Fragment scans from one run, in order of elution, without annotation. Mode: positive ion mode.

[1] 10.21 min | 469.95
mz	I(rel)
466.3209	1000
466.3118	875
236.1500	842
236.1457	752
455.2379	491
461.2419	491
457.2228	485
455.2618	484
443.2383	481
459.2362	481
445.2711	466
455.2259	465
401.2258	465
445.2148	465
441.2397	458
447.2313	447
441.2162	445
443.1910	439

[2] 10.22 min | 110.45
mz	I(rel)
58.0641	1000
62.9274	315
59.0708	265
77.0370	188
91.0525	168
55.0534	137
65.0373	124
79.0547	97
67.0531	92
51.0210	91
79.0522	81
64.9252	74
67.0554	62
93.0431	62
53.0380	57
105.0671	51
81.0682	43
93.0458	42

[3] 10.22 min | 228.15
mz	I(rel)
105.0671	1000
55.0524	909
91.0525	846
119.0836	795
93.0689	717
145.0988	688
131.0846	646
212.0627	574
129.0673	518
143.0851	515
81.0669	512
225.1940	457
128.0597	445
107.0840	444
77.0382	435
159.1119	434
157.0997	427
141.0688	416

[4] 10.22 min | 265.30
mz	I(rel)
143.0834	1000
157.1014	774
119.0821	768
159.1155	710
133.0981	705
105.0700	704
171.1182	648
145.0971	640
185.1335	629
145.1005	609
159.1190	607
107.0840	591
129.0689	577
131.0846	568
181.0969	512
259.1636	507
159.0783	504
119.0851	492

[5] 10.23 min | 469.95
mz	I(rel)
236.1458	1000
466.3179	889
466.3240	829
401.2287	471
466.3300	469
467.3249	375
443.2000	354
441.2309	346
466.2997	343
445.2415	342
445.2178	330
443.2118	323
457.2199	320
435.2330	314
461.2450	300
443.2443	299
455.2469	297
459.2272	296

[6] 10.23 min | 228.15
mz	I(rel)
55.0524	1000
225.1940	928
91.0525	811
105.0686	726
119.0836	713
93.0689	682
212.0647	570
77.0370	533
131.0830	516
79.0534	509
61.0376	507
121.0633	478
143.0817	475
157.0979	473
129.0689	472
145.0988	470
94.0628	465
133.1013	428

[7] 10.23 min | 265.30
mz	I(rel)
105.0686	1000
157.1014	981
119.0851	976
133.0981	960
143.0851	884
131.0846	812
145.0988	789
107.0826	788
171.1127	771
131.0814	749
159.1137	729
169.1023	721
157.0979	664
155.0827	646
171.1163	641
169.0987	631
143.0817	616
169.0950	597

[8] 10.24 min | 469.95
mz	I(rel)
236.1479	1000
466.3209	949
466.3118	799
236.1436	755
401.2287	657
466.3270	595
448.3066	462
401.2231	429
459.2363	310
445.2326	308
445.2267	306
441.2221	300
467.3218	297
445.2622	288
457.2139	287
455.2529	281
457.2079	280
443.2177	278

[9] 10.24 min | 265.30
mz	I(rel)
119.0851	1000
105.0671	988
107.0840	937
157.1031	937
157.0979	908
145.1021	905
119.0820	904
171.1126	800
157.0943	760
143.0817	709
133.0997	703
131.0846	681
143.0851	679
169.0986	633
161.0924	617
259.1681	616
159.1154	613
145.0971	608

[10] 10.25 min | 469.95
mz	I(rel)
466.3118	1000
236.1500	962
466.3239	851
401.2230	553
401.2314	511
448.3125	508
443.2206	389
401.2399	388
443.2412	377
457.2138	360
457.2558	343
445.2236	332
455.2348	329
448.3065	328
443.1999	321
453.2213	321
457.2498	319
445.2148	317

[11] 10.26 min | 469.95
mz	I(rel)
466.3148	1000
236.1479	940
466.3057	713
401.2343	582
455.2438	538
465.2271	510
461.2148	504
455.2348	497
401.2427	484
441.2220	476
459.2091	470
459.2242	470
445.2177	466
459.2422	463
467.2277	461
443.2383	460
457.2078	448
459.2723	440

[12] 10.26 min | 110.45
mz	I(rel)
58.0641	1000
62.9274	324
59.0718	310
77.0369	184
91.0538	168
65.0372	132
55.0524	120
91.0512	110
67.0519	110
79.0534	108
65.0406	92
93.0431	89
51.0220	88
64.9252	75
105.0685	54
67.0554	52
81.0694	44
66.0327	38

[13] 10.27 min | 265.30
mz	I(rel)
105.0685	1000
119.0835	757
145.1004	635
121.0988	631
145.0970	624
143.0834	542
109.0995	512
129.0640	502
171.1144	492
157.0978	490
169.0968	484
169.1004	482
107.0854	480
157.1014	468
159.1172	442
155.0862	432
105.0714	431
57.0682	426

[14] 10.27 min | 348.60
mz	I(rel)
329.1732	1000
145.0987	771
107.0840	758
341.2086	745
343.1822	699
345.1641	694
119.0851	667
159.1154	658
133.0981	652
145.1021	636
341.2242	635
95.0826	634
331.1833	587
343.1926	578
209.1311	577
171.1144	562
187.1099	562
121.0973	549

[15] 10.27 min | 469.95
mz	I(rel)
236.1500	1000
455.2378	905
466.3086	874
439.2397	866
445.2117	846
466.3147	785
236.1457	780
467.2367	770
445.2443	758
459.2361	727
445.2235	716
461.2177	691
467.2428	691
443.2264	669
455.2288	640
467.1942	624
459.2060	622
457.2137	617

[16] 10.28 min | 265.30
mz	I(rel)
119.0820	1000
105.0671	864
157.0978	864
119.0851	786
105.0700	716
145.0987	716
131.0813	686
159.1154	628
155.0844	619
143.0834	615
145.1038	614
187.1138	606
171.1163	587
169.0986	578
133.0965	570
57.0682	569
155.0809	569
203.0611	569

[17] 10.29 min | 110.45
mz	I(rel)
58.0642	1000
59.0708	307
59.0729	307
62.9274	286
77.0370	197
65.0362	128
51.0220	121
91.0513	118
55.0524	117
79.0535	108
67.0520	99
64.9253	75
105.0672	67
93.0432	64
81.0682	54
93.0459	53
53.0380	49
67.0554	49

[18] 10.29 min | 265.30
mz	I(rel)
57.0683	1000
143.0835	682
145.0972	674
107.0826	659
105.0686	644
57.0704	625
119.0852	590
133.0966	590
95.0827	587
109.0982	573
119.0806	568
157.0997	565
195.1365	526
79.0522	511
143.0869	500
159.1155	479
81.0669	457
234.1482	455

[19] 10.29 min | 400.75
mz	I(rel)
387.2096	1000
373.2036	755
375.2131	667
391.2087	606
385.2343	579
375.1995	533
399.2069	519
389.1955	509
383.1843	496
385.2039	496
377.2090	469
373.1846	440
395.1921	432

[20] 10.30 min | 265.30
mz	I(rel)
195.1385	1000
57.0683	975
109.0996	876
119.0836	707
131.0831	673
145.1006	626
195.1326	625
105.0686	616
143.0835	562
157.0980	560
234.1482	531
107.0841	529
109.0967	483
159.1155	483
159.1120	442
149.1290	424
174.0505	422
145.0972	420

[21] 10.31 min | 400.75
mz	I(rel)
387.1930	1000
373.1900	964
373.2063	902
389.1899	880
375.2158	768
395.1809	749
377.1817	721
391.2115	705
397.1927	705
383.1788	697
381.1946	685
133.0982	675
399.2041	661
399.2181	658
397.2263	649

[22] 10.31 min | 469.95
mz	I(rel)
453.2156	1000
461.2272	922
459.2215	920
441.2636	901
445.2269	897
457.2081	835
443.2091	800
453.1798	791
441.2282	775
459.2125	764
443.2504	761
459.2275	760
439.1959	743
441.1899	714
447.2286	693
445.2151	680
451.2006	667
457.2532	661

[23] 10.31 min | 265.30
mz	I(rel)
109.0997	1000
195.1365	993
119.0852	921
57.0683	854
107.0827	729
234.1461	722
195.1405	697
145.0972	661
174.0524	652
105.0686	647
91.0526	586
157.1015	540
143.0835	515
171.1146	506
131.0847	500
157.0980	494
161.0961	492
159.1156	485

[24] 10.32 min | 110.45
mz	I(rel)
58.0642	1000
62.9275	285
59.0730	233
59.0708	230
77.0370	222
91.0526	164
65.0373	132
67.0531	115
55.0535	107
79.0522	101
79.0547	88
55.0514	85
51.0220	81
64.9264	76
93.0432	73
64.9241	62
105.0672	61
69.0425	47

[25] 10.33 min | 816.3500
mz	I(rel)
653.2321	1000
675.3126	942
687.3901	914
655.3471	898
699.2925	860
643.2780	858
641.3390	794
705.3864	785
731.3658	754
661.3082	743
731.3544	734
641.3070	723
767.3903	723
661.3154	718
653.3326	716
651.3068	714
683.3732	701
659.3278	692

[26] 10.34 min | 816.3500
mz	I(rel)
735.3691	1000
703.3784	996
641.2930	986
721.3627	955
641.3463	878
765.3503	867
737.3386	844
659.3496	817
715.3240	799
639.3322	753
705.3978	735
695.3744	731
737.3805	729
687.2247	726
649.3309	722
737.3729	719
701.3248	710
665.3397	701

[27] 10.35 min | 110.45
mz	I(rel)
58.0642	1000
59.0708	245
62.9286	234
77.0370	181
91.0513	147
55.0524	127
77.0407	98
65.0373	98
67.0520	96
79.0523	96
51.0210	95
93.0419	61
64.9264	56
93.0446	52
105.0672	51
66.0328	41
69.0682	41
51.0251	39

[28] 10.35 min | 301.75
mz	I(rel)
299.1230	1000
255.1277	950
255.1344	906
119.0852	688
107.0871	510
183.1146	442
171.1129	414
119.0822	410
207.0921	400
155.0811	386
299.1400	381
207.0880	378
299.1692	378
159.1174	374
255.1433	368
145.0973	360
285.1405	357
209.1294	352

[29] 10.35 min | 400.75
mz	I(rel)
375.2133	1000
385.1931	725
373.1956	687
385.1986	681
373.2010	679
397.1985	651
391.2144	625
383.1872	576
389.2262	570
399.2071	569
387.1739	564
391.2033	542
389.1763	536
381.2003	528
389.1985	528
389.1874	525
157.0981	517
107.0842	515

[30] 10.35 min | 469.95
mz	I(rel)
457.2114	1000
467.2313	969
461.2425	926
455.2414	922
447.2347	916
439.2432	915
443.2034	914
441.2403	910
455.2084	902
453.1711	897
441.2226	865
453.1980	864
455.2474	858
437.2184	841
461.2274	840
445.1857	833
443.2536	827
461.2365	822

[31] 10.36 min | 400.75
mz	I(rel)
387.2124	1000
375.2105	755
399.2126	686
395.1810	643
373.1955	580
389.1928	550
397.1929	539
373.2010	529
399.2238	527
399.2182	523
389.1984	488
375.2023	457
385.2343	453
393.1994	452
389.2177	451
119.0852	447
375.2241	445
391.1921	443

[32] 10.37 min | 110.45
mz	I(rel)
58.0642	1000
59.0719	399
62.9286	318
77.0370	230
91.0526	200
65.0373	159
55.0524	155
67.0520	132
51.0210	124
79.0535	119
64.9241	93
93.0446	92
67.0554	88
105.0687	66
81.0670	61
103.9521	46
53.0380	43
81.0695	40

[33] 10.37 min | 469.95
mz	I(rel)
461.2393	1000
459.2306	943
455.2353	904
458.2264	888
445.2152	877
443.2387	840
457.2473	812
443.1974	805
457.2023	785
439.2166	772
443.2269	760
300.1436	755
441.2254	753
458.2114	743
445.2271	727
443.2328	724
457.2233	722
459.2366	722

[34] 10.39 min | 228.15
mz	I(rel)
77.0382	1000
105.0672	989
119.0836	954
107.0826	626
91.0526	610
133.0981	592
55.0524	592
145.0988	584
131.0830	578
157.0997	555
57.0693	545
195.1384	544
93.0662	504
109.0996	484
129.0689	468
67.0519	467
81.0669	449
143.0851	429

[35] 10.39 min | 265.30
mz	I(rel)
109.0981	1000
195.1325	952
119.0836	905
195.1384	886
55.0524	724
105.0672	721
107.0855	687
157.0962	647
107.0812	620
57.0683	596
131.0814	590
133.0981	583
121.0989	576
143.0851	575
135.0797	568
157.1015	548
159.1155	548
131.0846	500

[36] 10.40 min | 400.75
mz	I(rel)
399.2180	1000
373.2035	986
389.1982	939
387.1846	924
389.2231	924
389.1898	913
373.1953	881
133.0981	867
399.2096	822
375.1695	783
373.2116	775
399.2011	738
119.0836	737
385.1983	723
375.2076	722
383.2199	718
377.2061	700
387.2177	691

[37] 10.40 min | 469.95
mz	I(rel)
459.2183	1000
457.2230	877
463.2371	877
441.2222	840
441.2635	811
443.2296	806
457.2080	762
453.2275	759
459.2304	715
459.2394	680
443.2415	672
443.2355	667
445.2268	652
455.2410	649
441.2310	628
461.2451	627
461.2240	607
455.2350	604

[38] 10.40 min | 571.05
mz	I(rel)
515.2598	1000
537.2440	813
529.2823	714
523.2249	685
515.2949	648
545.2880	644
521.2583	640
531.2737	619
527.2786	606
525.2337	575
541.2798	570
523.2602	558
525.2820	556
543.3197	544
525.2498	542
513.2510	521
517.2310	497
543.2805	489

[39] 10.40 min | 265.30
mz	I(rel)
105.0671	1000
131.0846	941
119.0820	911
159.1137	896
109.0996	854
195.1325	766
117.0685	765
157.0996	763
119.0866	718
145.0971	716
171.1108	714
107.0855	674
143.0834	667
195.1364	665
133.0997	649
195.1403	647
107.0811	635
169.0987	617

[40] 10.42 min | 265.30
mz	I(rel)
157.0979	1000
105.0686	858
109.0981	833
119.0851	742
143.0851	719
105.0657	687
107.0855	662
171.1127	653
133.1013	645
195.1344	642
155.0827	624
119.0805	618
131.0862	615
133.0965	609
57.0683	589
183.1144	582
131.0830	576
159.1154	558

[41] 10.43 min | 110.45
mz	I(rel)
58.0642	1000
62.9274	302
59.0719	280
77.0370	189
65.0384	132
51.0210	107
55.0534	105
91.0512	101
79.0522	100
67.0520	84
91.0553	83
65.0350	77
93.0418	66
64.9264	63
64.9241	52
66.0317	46
105.0686	45
93.0459	44

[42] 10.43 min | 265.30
mz	I(rel)
145.1005	1000
119.0836	872
157.0980	778
171.1127	764
143.0852	655
133.0982	654
131.0830	621
105.0701	617
169.0969	617
143.0818	606
105.0672	599
145.0972	597
81.0695	582
143.0784	548
159.0783	519
91.0539	514
185.1317	506
135.0797	502

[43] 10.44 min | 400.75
mz	I(rel)
373.2008	1000
373.2062	732
373.1954	729
375.2239	702
373.1818	632
389.1871	572
387.2178	561
105.0298	547
399.2125	546
399.2068	536
389.2148	532
387.2095	530
375.2049	517
119.0836	515
385.2287	503
145.1005	502
393.2104	502
399.1732	493

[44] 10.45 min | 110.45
mz	I(rel)
58.0641	1000
62.9274	327
59.0718	302
77.0370	242
91.0525	190
65.0372	158
55.0534	134
51.0210	125
67.0531	117
79.0522	98
67.0508	77
79.0497	66
93.0445	66
64.9252	61
105.0686	61
93.0404	54
81.0694	45
53.0380	40

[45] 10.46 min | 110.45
mz	I(rel)
58.0641	1000
62.9274	286
59.0708	281
59.0729	219
77.0370	151
91.0525	144
77.0394	130
65.0372	117
55.0534	109
51.0220	81
79.0522	76
64.9252	74
67.0542	74
67.0519	69
93.0418	66
105.0671	64
79.0559	48
81.0669	41

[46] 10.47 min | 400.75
mz	I(rel)
395.2142	1000
373.2115	972
389.1953	969
389.1870	929
373.1979	925
373.1925	922
373.2061	918
375.2129	907
107.0840	839
389.2313	757
383.2170	749
399.2094	735
105.0326	732
119.0820	730
377.2278	714
390.2040	707
133.0997	702
395.2198	672

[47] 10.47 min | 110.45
mz	I(rel)
58.0641	1000
62.9274	359
59.0707	283
62.9296	267
77.0369	226
91.0525	185
65.0384	133
55.0534	128
79.0522	111
51.0220	108
67.0519	100
64.9252	83
93.0458	75
93.0431	75
93.0404	62
105.0685	55
81.0681	51
66.0316	49

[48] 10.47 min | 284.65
mz	I(rel)
145.1021	1000
107.0825	944
211.1151	938
159.1154	928
242.0564	922
105.0685	880
209.1270	880
183.1124	858
105.0657	837
171.1126	822
121.0973	809
147.1129	804
195.1148	793
119.0805	781
161.0959	779
133.0981	767
131.0862	751
242.0520	747

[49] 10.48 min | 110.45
mz	I(rel)
58.0641	1000
59.0718	295
62.9274	234
77.0369	205
91.0525	136
65.0372	130
55.0524	105
67.0519	93
79.0522	89
91.0485	83
51.0220	82
93.0431	76
64.9241	68
64.9275	58
81.0681	55
105.0685	50
53.0380	44
105.0657	44

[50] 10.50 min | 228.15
mz	I(rel)
105.0686	1000
77.0370	995
119.0836	904
93.0689	864
91.0512	804
143.0818	660
107.0841	652
145.0988	608
55.0534	605
131.0830	577
95.0840	542
157.0979	526
133.0965	504
133.0998	486
109.0981	479
128.0582	469
159.1137	452
141.0672	434

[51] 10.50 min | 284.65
mz	I(rel)
119.0821	1000
105.0672	728
157.0979	665
242.0565	630
143.0818	590
107.0841	568
161.0943	537
171.1145	510
197.1260	485
201.0439	477
119.0851	472
135.0846	472
131.0830	469
95.0840	463
159.1137	453
147.1130	435
131.0878	434
171.1201	432

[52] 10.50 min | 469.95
mz	I(rel)
461.2481	1000
459.2093	926
459.2213	821
455.2410	775
459.2394	775
443.2326	763
445.1912	763
443.2385	722
439.2105	710
441.2576	666
457.2020	663
441.2075	655
447.2195	649
441.2281	647
441.2369	646
451.2065	631
445.2061	619
445.2475	615

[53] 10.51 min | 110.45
mz	I(rel)
58.0641	1000
59.0719	360
62.9274	262
77.0370	203
91.0526	142
67.0519	133
55.0524	115
65.0384	112
79.0522	102
64.9252	87
51.0210	77
93.0418	64
81.0682	56
105.0672	54
93.0459	49
53.0390	40
81.0656	38
66.0328	36

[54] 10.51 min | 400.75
mz	I(rel)
373.0896	1000
373.0814	641
399.1871	607
389.1926	538
373.1980	513
381.2109	512
385.2369	486
387.2095	449
375.1939	439
383.2089	412
373.2116	410
121.0973	407
375.1015	402
379.1854	402
399.2208	401
373.1167	394
387.1680	391
383.1677	389

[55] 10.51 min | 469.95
mz	I(rel)
445.2238	1000
459.2424	960
443.2385	875
457.2320	836
441.2192	797
455.2380	753
467.2339	742
465.2697	734

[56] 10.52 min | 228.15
mz	I(rel)
119.0836	1000
105.0700	831
105.0671	823
93.0675	643
91.0512	636
131.0846	611
129.0673	596
133.0997	580
91.0539	577
145.1005	571
145.0971	537
77.0382	531
55.0524	520
81.0681	519
143.0834	513
157.0961	508
107.0826	485
157.0996	456

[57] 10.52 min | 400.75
mz	I(rel)
373.0921	1000
373.0813	375
389.2008	261
373.1952	252
389.1841	236
375.2047	228
375.1041	222
379.1880	214
373.2060	211
391.1862	207
379.2126	206
385.2009	205
385.2065	201
389.1925	197
399.2038	189
383.2225	188
393.2603	184
375.2129	183

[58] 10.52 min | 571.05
mz	I(rel)
525.2432	1000
537.2926	741
525.2753	735
531.2993	710
539.2924	706
529.2434	697
545.2518	696
539.2565	687
549.2977	681
525.2882	676
541.2567	674
515.2501	672
543.2606	669
513.2827	662
537.2438	655
515.2373	647
515.2756	626
531.2767	625

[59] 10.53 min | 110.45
mz	I(rel)
58.0641	1000
62.9274	330
59.0729	250
77.0370	215
65.0372	134
91.0525	129
55.0524	127
79.0522	89
67.0531	88
93.0418	88
51.0210	76
51.0230	64
64.9275	62
64.9252	62
105.0671	59
105.0700	43
66.0339	40
81.0694	39

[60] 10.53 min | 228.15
mz	I(rel)
119.0820	1000
105.0686	944
91.0525	900
105.0657	843
55.0524	812
93.0675	744
93.0702	674
77.0357	669
145.0988	666
119.0866	648
69.0682	626
131.0830	598
79.0522	597
133.0981	586
143.0817	578
133.0949	510
81.0681	504
121.0988	496

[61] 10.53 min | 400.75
mz	I(rel)
373.0921	1000
373.0976	827
374.0934	239
389.1897	232
375.2074	220
388.1159	217
391.1834	214
119.0836	213
377.2114	213
137.0972	212
375.2129	209
388.1214	206
399.2178	203
383.2198	203
389.1980	197
395.0663	191
388.1104	189
387.2038	188

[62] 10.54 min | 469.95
mz	I(rel)
445.2148	1000
466.3118	987
466.3209	855
401.2230	791
463.2309	753
466.3057	751
443.2117	749
439.2515	746
461.2419	724
443.1881	716
453.2243	710
457.2589	697
443.2265	693
439.2074	680
443.1999	676
459.2182	676
459.2392	671
466.3300	665

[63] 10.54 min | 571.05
mz	I(rel)
557.2920	1000
541.2698	953
523.2600	842
527.2623	816
567.2615	794
545.2649	765
515.2596	761
525.2528	750
543.2573	747
539.2924	734
515.2947	730
513.2572	727
533.2588	713
529.2983	694
527.2946	692
513.2763	682
525.2721	677
525.2882	670

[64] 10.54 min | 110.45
mz	I(rel)
58.0641	1000
59.0718	240
62.9274	236
77.0369	194
91.0525	157
55.0534	143
65.0361	125
67.0531	120
79.0534	112
93.0431	79
51.0220	74
105.0671	59
79.0559	54
64.9252	53
53.0369	48
81.0669	48
64.9230	47
51.0240	46

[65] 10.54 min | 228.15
mz	I(rel)
105.0686	1000
119.0836	963
93.0688	792
91.0525	771
145.0988	681
107.0840	631
133.0981	631
55.0534	627
131.0846	620
142.0743	606
143.0834	595
129.0673	584
157.0996	546
95.0826	516
81.0681	503
77.0369	478
55.0513	475
171.1163	454

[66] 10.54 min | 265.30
mz	I(rel)
131.0830	1000
119.0851	844
145.0988	748
143.0817	682
105.0671	677
171.1163	671
157.0979	658
131.0862	655
107.0826	607
91.0512	584
143.0851	579
159.1154	537
155.0827	508
119.0805	500
159.1190	493
173.1293	482
129.0657	477
133.0981	475

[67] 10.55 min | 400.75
mz	I(rel)
373.0921	1000
374.0933	281
373.2006	273
388.1104	215
395.0690	215
385.2009	208
395.0802	201
399.2206	196
375.2047	194
389.2063	186
383.2225	183
395.1862	178
387.1817	176
391.2084	174
393.2352	169
397.2008	169
387.2342	167
159.1154	159

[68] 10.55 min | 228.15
mz	I(rel)
105.0686	1000
119.0836	963
91.0525	902
133.0981	870
131.0830	702
77.0369	685
157.0996	683
93.0675	654
55.0534	631
145.0988	586
129.0673	572
107.0840	557
145.1021	519
159.1137	519
157.0961	514
79.0534	514
81.0694	502
95.0826	501

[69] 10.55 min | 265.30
mz	I(rel)
145.1021	1000
105.0671	972
157.0996	840
119.0836	830
143.0851	793
157.0961	752
159.1137	717
171.1145	678
171.1181	648
145.0971	645
121.1019	623
119.0866	595
67.0531	593
107.0826	591
81.0681	581
133.0981	575
55.0524	574
131.0846	565

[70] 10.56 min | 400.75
mz	I(rel)
373.0948	1000
373.0786	402
375.2237	289
385.2036	277
375.2101	267
389.2118	263
388.1104	249
373.2033	246
121.0988	240
373.1897	234
389.2035	224
375.2019	221
381.1943	220
395.2309	219
381.1998	218
385.2229	215
374.0879	213
399.2290	211

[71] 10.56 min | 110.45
mz	I(rel)
58.0641	1000
62.9274	211
59.0708	209
77.0370	118
55.0534	101
65.0373	95
91.0526	89
67.0531	88
64.9252	65
93.0431	63
79.0534	62
51.0230	55
51.0210	52
91.0566	50
105.0686	37
103.9521	30
80.0488	29
64.9286	29

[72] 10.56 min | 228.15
mz	I(rel)
105.0686	1000
119.0851	928
91.0526	843
93.0675	724
131.0846	674
107.0811	655
145.0971	647
129.0689	641
143.0851	639
55.0534	607
145.1005	588
157.0979	575
77.0357	569
159.1137	567
117.0685	549
133.0997	540
129.0657	499
55.0513	496

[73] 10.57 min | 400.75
mz	I(rel)
373.0922	1000
381.1999	371
395.2142	351
381.2410	343
385.1983	336
377.2061	332
399.2151	310
399.2207	298
393.2158	296
388.1160	295
399.1955	294
375.2157	281
135.0797	280
373.1926	278
395.0719	275
399.2067	274
389.1953	273
387.2094	272

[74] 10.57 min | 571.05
mz	I(rel)
513.2764	1000
531.2671	727
529.3146	695
559.2756	683
555.2724	668
537.2407	667
527.2883	657
515.2629	651
525.2594	622
545.2715	605
529.2371	604
543.3033	603
541.2667	598
527.2496	585
539.2632	585
545.2519	583
521.2839	582
525.2433	567

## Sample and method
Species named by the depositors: Water
Preparation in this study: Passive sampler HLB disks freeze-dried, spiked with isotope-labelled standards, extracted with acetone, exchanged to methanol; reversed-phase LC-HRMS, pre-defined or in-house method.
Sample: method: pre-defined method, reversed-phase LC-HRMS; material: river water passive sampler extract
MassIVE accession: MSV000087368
